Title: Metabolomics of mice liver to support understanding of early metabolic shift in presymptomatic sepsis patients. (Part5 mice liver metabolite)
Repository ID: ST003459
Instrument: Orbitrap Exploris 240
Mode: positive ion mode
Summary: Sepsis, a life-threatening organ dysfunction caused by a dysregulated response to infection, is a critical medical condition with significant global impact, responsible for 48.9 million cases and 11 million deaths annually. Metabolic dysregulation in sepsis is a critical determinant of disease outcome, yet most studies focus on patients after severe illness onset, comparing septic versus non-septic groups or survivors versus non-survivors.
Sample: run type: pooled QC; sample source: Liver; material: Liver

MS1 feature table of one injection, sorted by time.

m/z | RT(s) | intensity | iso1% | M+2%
316.127 | 400 | 4.8e5 | - | -
708.741 | 400 | 4.8e5 | 98 | -
675.388 | 400 | 4.5e5 | - | -
665.358 | 400 | 4.4e5 | - | -
676.360 | 400 | 4.2e5 | 111 | -
867.534 | 400 | 3.7e5 | - | -
373.245 | 400 | 3.7e5 | - | -
769.394 | 400 | 2.3e5 | - | -
607.642 | 400 | 1.9e5 | - | -
705.369 | 400 | 1.9e5 | - | -
199.126 | 400 | 1.8e5 | - | -
597.333 | 400 | 1.8e5 | - | -
604.985 | 400 | 1.4e6 | 110 | -
338.205 | 400 | 1.2e6 | 18 | -
203.139 | 400 | 1.0e6 | - | -
577.281 | 400 | 7.2e5 | 60 | -
646.884 | 400 | 7.0e5 | 90 | -
225.121 | 400 | 6.0e5 | - | -
545.772 | 400 | 4.7e5 | - | -
598.991 | 400 | 4.6e5 | - | -
669.852 | 400 | 4.5e5 | 64 | -
899.968 | 400 | 3.1e5 | 55 | -
346.197 | 400 | 2.4e5 | - | -
658.003 | 400 | 2.2e5 | 96 | -
710.051 | 400 | 2.1e5 | 152 | -
662.348 | 400 | 2.0e5 | - | -
143.107 | 400 | 1.6e5 | - | -
253.116 | 400 | 1.3e5 | - | -
868.453 | 400 | 1.2e5 | - | -
741.384 | 401 | 1.2e6 | 135 | -
477.619 | 401 | 1.2e6 | 61 | -
639.401 | 401 | 1.0e6 | 76 | -
463.751 | 401 | 8.0e5 | 60 | -
550.284 | 401 | 6.8e5 | - | -
825.955 | 401 | 4.1e5 | - | -
534.312 | 401 | 3.8e5 | - | -
828.961 | 401 | 2.7e5 | - | -
426.603 | 401 | 2.4e5 | - | -
796.432 | 401 | 2.3e5 | - | -
375.203 | 401 | 2.3e5 | - | -
445.758 | 401 | 2.1e5 | - | -
772.405 | 401 | 1.9e5 | - | -
202.086 | 402 | 1.4e6 | - | -
752.401 | 402 | 1.4e6 | 123 | -
565.304 | 402 | 1.0e6 | - | -
811.745 | 402 | 9.8e5 | 126 | -
703.905 | 402 | 9.2e5 | 104 | -
621.322 | 402 | 8.6e5 | - | -
469.607 | 402 | 7.2e5 | 93 | -
845.427 | 402 | 7.0e5 | 116 | -
452.044 | 402 | 5.4e5 | - | -
451.844 | 402 | 4.5e5 | - | -
609.312 | 402 | 4.5e5 | - | -
468.254 | 402 | 4.4e5 | 62 | -
711.926 | 402 | 4.4e5 | - | -
601.356 | 402 | 4.3e5 | 82 | -
185.128 | 402 | 3.4e5 | - | -
672.326 | 402 | 2.7e5 | - | -
784.071 | 402 | 2.6e5 | 130 | -
603.334 | 402 | 2.6e5 | - | -
808.430 | 402 | 2.0e5 | - | -
179.064 | 402 | 1.3e5 | - | -
785.405 | 402 | 1.3e5 | - | -
354.200 | 402 | 1.2e6 | - | -
381.213 | 402 | 1.2e6 | - | -
670.851 | 402 | 1.1e6 | 78 | -
582.810 | 402 | 9.4e5 | - | -
643.356 | 402 | 9.2e5 | 61 | -
375.130 | 402 | 8.0e5 | - | -
226.081 | 402 | 7.5e5 | - | -
776.410 | 402 | 6.9e5 | 125 | -
582.559 | 402 | 6.2e5 | 101 | -
382.177 | 402 | 5.3e5 | - | -
207.057 | 402 | 4.6e5 | - | -
701.879 | 402 | 4.6e5 | 116 | -
397.112 | 402 | 4.5e5 | - | -
634.574 | 402 | 3.6e5 | - | -
583.311 | 402 | 2.9e5 | - | -
609.061 | 402 | 2.7e5 | - | -
472.325 | 402 | 2.6e5 | - | -
201.123 | 402 | 2.2e5 | - | -
366.203 | 402 | 1.9e5 | - | -
285.122 | 402 | 1.9e5 | - | -
634.825 | 402 | 1.8e5 | - | -
554.811 | 403 | 1.1e6 | 64 | -
481.295 | 403 | 1.0e6 | 53 | -
703.430 | 403 | 6.3e5 | 43 | -
295.115 | 403 | 6.2e5 | - | -
674.052 | 403 | 4.8e5 | 93 | -
536.799 | 403 | 4.3e5 | - | -
605.837 | 403 | 4.3e5 | - | -
412.210 | 403 | 3.6e5 | - | -
739.930 | 403 | 2.8e5 | - | -
581.327 | 403 | 2.7e5 | - | -
592.314 | 403 | 2.3e5 | - | -
275.160 | 404 | 1.1e6 | - | -
269.147 | 404 | 7.6e5 | - | -
559.344 | 404 | 7.0e5 | 77 | -
237.123 | 404 | 6.6e5 | - | -
275.113 | 404 | 6.1e5 | - | -
297.142 | 404 | 4.8e5 | - | -
435.248 | 404 | 4.7e5 | - | -
723.806 | 404 | 4.2e5 | - | -
723.605 | 404 | 3.5e5 | - | -
703.050 | 404 | 3.3e5 | - | -
724.006 | 404 | 2.8e5 | - | -
408.250 | 404 | 2.8e5 | - | -
73.065 | 404 | 2.1e5 | - | -
737.409 | 404 | 1.5e5 | - | -
754.413 | 404 | 1.2e5 | - | -
703.611 | 404 | 8.3e5 | 45 | -
407.266 | 404 | 5.2e5 | - | -
186.149 | 404 | 4.4e5 | - | -
357.215 | 404 | 4.2e5 | - | -
696.875 | 404 | 3.7e5 | - | -
713.423 | 404 | 3.4e5 | 44 | -
730.907 | 404 | 2.2e5 | - | -
817.085 | 404 | 1.5e5 | - | -
525.299 | 405 | 1.4e6 | 61 | -
261.145 | 405 | 1.1e6 | - | -
263.143 | 405 | 9.2e5 | - | -
309.181 | 405 | 7.7e5 | - | -
728.871 | 405 | 7.1e5 | 47 | -
480.587 | 405 | 7.0e5 | - | -
937.478 | 405 | 5.9e5 | 125 | -
703.357 | 405 | 5.1e5 | 136 | -
755.897 | 405 | 4.9e5 | 89 | -
593.667 | 405 | 4.7e5 | 96 | -
206.154 | 405 | 4.3e5 | - | -
730.741 | 405 | 3.9e5 | - | -
422.582 | 405 | 3.6e5 | 80 | -
728.623 | 405 | 3.4e5 | 132 | -
633.369 | 405 | 3.1e5 | - | -
648.864 | 405 | 3.0e5 | - | -
697.125 | 405 | 3.0e5 | - | -
610.326 | 405 | 2.9e5 | - | -
123.117 | 405 | 2.8e5 | - | -
971.160 | 405 | 2.2e5 | 203 | -
694.027 | 405 | 1.8e5 | 160 | -
502.777 | 405 | 1.6e5 | - | -
699.384 | 405 | 1.2e5 | - | -
180.102 | 406 | 1.3e6 | - | -
710.439 | 406 | 1.1e6 | 71 | -
604.352 | 406 | 1.0e6 | 84 | -
132.102 | 406 | 8.7e5 | - | -
566.810 | 406 | 7.8e5 | 63 | -
245.150 | 406 | 5.8e5 | - | -
340.260 | 406 | 5.2e5 | - | -
561.819 | 406 | 4.9e5 | 62 | -
473.961 | 406 | 4.8e5 | 110 | -
243.170 | 406 | 4.1e5 | - | -
764.918 | 406 | 3.6e5 | - | -
490.289 | 406 | 3.5e5 | - | -
764.672 | 406 | 2.8e5 | 149 | -
588.311 | 406 | 2.4e5 | - | -
529.781 | 406 | 2.2e5 | - | -
736.724 | 406 | 2.0e5 | - | -
380.218 | 406 | 1.8e5 | - | -
626.353 | 406 | 1.8e5 | - | -
662.884 | 406 | 1.4e5 | - | -
190.086 | 406 | 1.3e5 | - | -
554.307 | 406 | 1.3e5 | - | -
519.720 | 406 | 9.4e5 | 59 | -
634.682 | 406 | 8.8e5 | 85 | -
86.096 | 406 | 6.7e5 | - | -
393.731 | 406 | 6.5e5 | 35 | -
782.955 | 406 | 5.9e5 | - | -
588.995 | 406 | 4.9e5 | 88 | -
626.388 | 406 | 3.8e5 | - | -
315.105 | 406 | 3.3e5 | - | -
310.150 | 406 | 3.2e5 | - | -
709.383 | 406 | 2.3e5 | - | -
691.041 | 406 | 1.7e5 | - | -
577.335 | 406 | 1.7e5 | - | -
166.086 | 406 | 1.5e5 | - | -
362.208 | 407 | 8.9e5 | 18 | -
303.132 | 407 | 7.0e5 | - | -
472.782 | 407 | 5.3e5 | 58 | -
782.811 | 407 | 4.9e5 | - | -
291.134 | 407 | 4.5e5 | - | -
824.499 | 407 | 4.3e5 | 83 | -
660.635 | 407 | 4.1e5 | 86 | -
309.145 | 407 | 4.1e5 | - | -
660.886 | 407 | 4.0e5 | 67 | -
800.097 | 407 | 3.9e5 | 100 | -
783.099 | 407 | 3.7e5 | - | -
613.333 | 407 | 3.6e5 | - | -
913.278 | 407 | 3.5e5 | - | -
913.113 | 407 | 3.4e5 | 103 | -
435.272 | 407 | 3.0e5 | - | -
233.102 | 407 | 2.8e5 | - | -
583.030 | 407 | 2.5e5 | 73 | -
117.091 | 407 | 2.1e5 | - | -
797.103 | 407 | 1.7e5 | - | -
293.123 | 407 | 1.6e5 | - | -
718.403 | 407 | 1.4e5 | - | -
530.330 | 407 | 8.1e5 | 34 | -
215.125 | 407 | 2.3e5 | - | -
639.354 | 407 | 2.1e5 | - | -
796.437 | 407 | 2.0e5 | - | -
651.365 | 407 | 2.0e5 | - | -
796.991 | 407 | 1.9e5 | 50 | -
306.145 | 408 | 1.3e6 | - | -
677.858 | 408 | 7.5e5 | 76 | -
423.258 | 408 | 6.1e5 | - | -
435.228 | 408 | 5.8e5 | - | -
457.210 | 408 | 5.6e5 | - | -
640.327 | 408 | 5.2e5 | 55 | -
193.143 | 408 | 4.6e5 | - | -
572.815 | 408 | 4.4e5 | 64 | -
655.350 | 408 | 2.6e5 | - | -
688.850 | 408 | 2.5e5 | - | -
763.450 | 408 | 1.9e5 | - | -
328.233 | 408 | 1.3e5 | - | -
352.221 | 409 | 1.1e6 | - | -
643.661 | 409 | 5.9e5 | 111 | -
299.139 | 409 | 3.3e5 | - | -
617.675 | 409 | 3.0e5 | - | -
199.144 | 409 | 2.8e5 | - | -
488.308 | 409 | 2.4e5 | - | -
522.306 | 409 | 2.2e5 | - | -
835.119 | 409 | 2.1e5 | 147 | -
716.103 | 409 | 1.9e5 | - | -
311.207 | 409 | 1.4e5 | - | -
713.632 | 409 | 1.4e5 | - | -
847.468 | 409 | 7.9e5 | 100 | -
839.475 | 409 | 6.9e5 | 101 | -
681.705 | 409 | 6.8e5 | 113 | -
533.314 | 409 | 6.8e5 | 58 | -
565.314 | 409 | 5.7e5 | 95 | -
835.288 | 409 | 2.5e5 | - | -
472.766 | 409 | 2.2e5 | - | -
628.785 | 409 | 1.9e5 | - | -
858.463 | 409 | 1.9e5 | - | -
628.353 | 409 | 1.5e5 | - | -
879.990 | 409 | 1.5e5 | - | -
495.821 | 410 | 1.2e6 | 49 | -
608.386 | 410 | 8.8e5 | - | -
696.596 | 410 | 8.2e5 | - | -
188.128 | 410 | 7.3e5 | - | -
580.665 | 410 | 4.6e5 | - | -
870.744 | 410 | 4.1e5 | - | -
773.423 | 410 | 3.4e5 | - | -
338.205 | 410 | 3.3e5 | - | -
152.107 | 410 | 3.1e5 | - | -
652.013 | 410 | 3.0e5 | 79 | -
880.103 | 410 | 2.6e5 | - | -
557.306 | 410 | 2.3e5 | - | -
433.248 | 410 | 2.2e5 | - | -
107.085 | 410 | 2.1e5 | - | -
125.096 | 410 | 2.1e5 | - | -
966.527 | 410 | 1.2e5 | - | -
854.476 | 411 | 1.0e6 | 85 | -
569.986 | 411 | 9.6e5 | 95 | -
696.796 | 411 | 8.2e5 | - | -
714.902 | 411 | 5.8e5 | 75 | -
696.997 | 411 | 5.4e5 | - | -
498.832 | 411 | 5.3e5 | 46 | -
696.398 | 411 | 4.6e5 | 46 | -
557.335 | 411 | 4.5e5 | 36 | -
870.494 | 411 | 4.1e5 | - | -
441.250 | 411 | 4.1e5 | - | -
153.091 | 411 | 3.7e5 | - | -
718.884 | 411 | 3.3e5 | - | -
399.697 | 411 | 3.2e5 | 56 | -
697.197 | 411 | 2.8e5 | - | -
580.497 | 411 | 2.8e5 | 160 | -
580.999 | 411 | 2.3e5 | - | -
654.360 | 411 | 2.2e5 | - | -
572.340 | 411 | 2.2e5 | - | -
787.081 | 411 | 2.2e5 | - | -
202.144 | 411 | 2.1e5 | - | -
211.133 | 411 | 1.6e5 | - | -
835.956 | 411 | 1.3e5 | - | -
614.336 | 411 | 1.3e5 | - | -
123.080 | 411 | 1.2e5 | - | -
290.150 | 411 | 1.1e6 | - | -
631.818 | 411 | 9.7e5 | - | -
714.388 | 411 | 5.4e5 | 110 | -
387.261 | 411 | 5.4e5 | - | -
668.113 | 411 | 4.1e5 | - | -
793.961 | 411 | 3.6e5 | - | -
635.373 | 411 | 3.5e5 | - | -
302.208 | 411 | 3.3e5 | - | -
232.154 | 411 | 3.1e5 | - | -
320.161 | 412 | 1.4e6 | - | -
623.317 | 412 | 1.2e6 | 56 | -
226.141 | 412 | 1.1e6 | - | -
155.107 | 412 | 8.6e5 | - | -
515.737 | 412 | 6.9e5 | 59 | -
571.356 | 412 | 6.8e5 | - | -
472.313 | 412 | 5.9e5 | - | -
350.207 | 412 | 5.3e5 | - | -
683.382 | 412 | 4.5e5 | 66 | -
504.787 | 412 | 4.3e5 | - | -
635.169 | 412 | 4.2e5 | - | -
173.117 | 412 | 3.8e5 | - | -
668.364 | 412 | 3.2e5 | - | -
372.189 | 412 | 2.8e5 | - | -
890.480 | 412 | 2.5e5 | - | -
719.840 | 412 | 2.5e5 | - | -
722.932 | 412 | 2.3e5 | - | -
700.693 | 412 | 1.9e5 | - | -
890.816 | 412 | 1.8e5 | - | -
488.814 | 413 | 7.0e5 | - | -
521.240 | 413 | 6.7e5 | - | -
652.412 | 413 | 6.3e5 | - | -
703.391 | 413 | 4.3e5 | - | -
109.101 | 413 | 3.1e5 | - | -
556.315 | 413 | 2.6e5 | - | -
491.270 | 413 | 2.3e5 | - | -
810.423 | 413 | 2.0e5 | - | -
548.328 | 413 | 1.9e5 | - | -
883.460 | 413 | 1.9e5 | 58 | -
721.391 | 413 | 1.8e5 | - | -
407.229 | 413 | 1.7e5 | - | -
443.287 | 413 | 1.0e6 | - | -
718.723 | 413 | 9.8e5 | 116 | -
575.354 | 413 | 7.8e5 | - | -
781.437 | 413 | 5.2e5 | - | -
781.209 | 413 | 5.1e5 | - | -
756.895 | 413 | 4.8e5 | 133 | -
873.486 | 413 | 4.5e5 | 109 | -
631.995 | 413 | 4.2e5 | 101 | -
403.235 | 413 | 4.0e5 | - | -
571.570 | 413 | 3.4e5 | - | -
413.277 | 413 | 3.4e5 | - | -
708.067 | 413 | 3.2e5 | 92 | -
878.607 | 413 | 2.8e5 | - | -
773.740 | 413 | 2.5e5 | - | -
435.215 | 413 | 2.3e5 | - | -
695.370 | 413 | 2.2e5 | - | -
548.811 | 413 | 2.2e5 | 68 | -
807.180 | 413 | 2.0e5 | - | -
758.918 | 413 | 1.8e5 | - | -
163.133 | 413 | 1.6e5 | - | -
834.940 | 413 | 1.5e5 | - | -
655.870 | 413 | 1.5e5 | - | -
200.128 | 414 | 1.4e6 | - | -
381.211 | 414 | 1.3e6 | - | -
594.807 | 414 | 9.3e5 | 86 | -
708.714 | 414 | 7.1e5 | - | -
709.385 | 414 | 5.1e5 | - | -
571.319 | 414 | 4.8e5 | - | -
373.245 | 414 | 4.2e5 | - | -
761.088 | 414 | 4.0e5 | 119 | -
95.085 | 414 | 3.0e5 | - | -
679.180 | 414 | 2.8e5 | - | -
780.984 | 414 | 2.8e5 | 173 | -
571.068 | 414 | 2.8e5 | - | -
676.387 | 414 | 1.8e5 | - | -
801.426 | 414 | 1.8e5 | - | -
395.227 | 414 | 1.7e5 | - | -
696.870 | 415 | 7.0e5 | 79 | -
316.223 | 415 | 5.3e5 | - | -
331.163 | 415 | 4.7e5 | - | -
848.974 | 415 | 2.0e5 | - | -
756.398 | 415 | 1.8e5 | - | -
403.255 | 415 | 1.7e5 | - | -
467.709 | 415 | 1.6e5 | - | -
784.753 | 415 | 1.2e6 | 123 | -
146.118 | 415 | 1.2e6 | - | -
696.438 | 415 | 4.8e5 | - | -
335.137 | 415 | 4.5e5 | - | -
173.081 | 415 | 4.2e5 | - | -
638.370 | 415 | 2.7e5 | - | -
648.006 | 415 | 2.1e5 | - | -
763.445 | 415 | 1.9e5 | - | -
722.422 | 415 | 1.8e5 | 125 | -
910.464 | 415 | 1.7e5 | - | -
362.211 | 416 | 4.9e5 | - | -
463.726 | 416 | 4.0e5 | - | -
665.858 | 416 | 3.5e5 | - | -
811.871 | 416 | 3.1e5 | - | -
733.086 | 417 | 1.1e6 | 129 | -
276.181 | 417 | 1.1e6 | - | -
530.301 | 417 | 8.7e5 | - | -
540.213 | 417 | 8.7e5 | - | -
585.988 | 417 | 7.8e5 | 87 | -
360.213 | 417 | 7.4e5 | - | -
364.222 | 417 | 7.3e5 | - | -
690.046 | 417 | 6.6e5 | 78 | -
343.165 | 417 | 6.3e5 | - | -
665.380 | 417 | 5.1e5 | 123 | -
421.243 | 417 | 5.1e5 | - | -
575.337 | 417 | 4.8e5 | 106 | -
435.260 | 417 | 4.4e5 | - | -
526.300 | 417 | 3.8e5 | 58 | -
934.512 | 417 | 3.3e5 | - | -
878.478 | 417 | 3.0e5 | - | -
332.218 | 417 | 2.6e5 | - | -
734.420 | 417 | 2.5e5 | - | -
548.285 | 417 | 2.3e5 | - | -
498.805 | 417 | 2.1e5 | - | -
169.086 | 417 | 1.6e5 | - | -
539.645 | 417 | 1.5e6 | 91 | -
808.964 | 417 | 1.2e6 | 91 | -
593.682 | 417 | 8.2e5 | 115 | -
379.249 | 417 | 5.6e5 | - | -
294.179 | 417 | 4.5e5 | - | -
